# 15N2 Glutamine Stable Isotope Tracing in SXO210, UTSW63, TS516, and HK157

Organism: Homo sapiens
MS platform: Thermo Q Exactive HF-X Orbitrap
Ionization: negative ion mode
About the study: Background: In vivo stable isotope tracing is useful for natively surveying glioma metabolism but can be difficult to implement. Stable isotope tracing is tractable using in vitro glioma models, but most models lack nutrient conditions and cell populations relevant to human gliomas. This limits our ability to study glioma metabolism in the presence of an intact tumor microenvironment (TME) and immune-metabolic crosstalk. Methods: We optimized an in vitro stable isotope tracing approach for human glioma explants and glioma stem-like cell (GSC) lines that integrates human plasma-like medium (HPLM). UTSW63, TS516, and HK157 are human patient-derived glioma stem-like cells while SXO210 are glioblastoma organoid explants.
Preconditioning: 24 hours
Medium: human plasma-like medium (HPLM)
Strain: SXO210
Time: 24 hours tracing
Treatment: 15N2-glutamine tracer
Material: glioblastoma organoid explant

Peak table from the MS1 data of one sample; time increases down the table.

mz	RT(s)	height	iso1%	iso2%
177.957	375	2.2e5	-	-
157.012	375	2.1e5	-	-
89.372	375	1.5e5	-	-
263.012	375	1.4e5	-	-
156.998	375	1.3e5	-	-
89.246	375	1.0e5	-	-
142.020	376	6.2e5	-	-
344.958	376	2.4e5	-	-
192.998	376	2.3e5	-	-
302.947	376	1.6e5	-	-
300.490	376	1.3e5	-	-
318.921	376	1.3e5	-	-
338.998	376	1.2e5	-	-
112.040	376	7.8e4	-	-
77.822	376	7.5e4	-	-
101.024	377	5.1e5	-	-
328.984	377	1.9e5	-	-
157.994	377	1.9e5	-	-
185.118	377	1.3e5	-	-
278.929	377	1.2e5	-	-
242.985	377	8.1e4	-	-
186.992	379	3.4e5	-	-
158.989	379	2.7e5	-	-
286.916	379	1.0e5	-	-
400.925	379	8.5e4	-	-
345.015	379	8.1e4	-	-
170.833	380	1.8e5	-	-
384.893	380	9.9e4	-	-
328.045	380	9.6e4	-	-
140.035	380	7.3e4	-	-
199.134	380	5.9e4	-	-
83.025	381	3.1e5	-	-
109.041	381	2.3e5	-	-
234.976	381	1.7e5	-	-
141.048	381	1.7e5	-	-
224.165	381	1.1e5	-	-
352.105	381	8.7e4	-	-
123.009	381	8.4e4	-	-
79.957	381	6.8e4	-	-
236.918	382	1.6e5	-	-
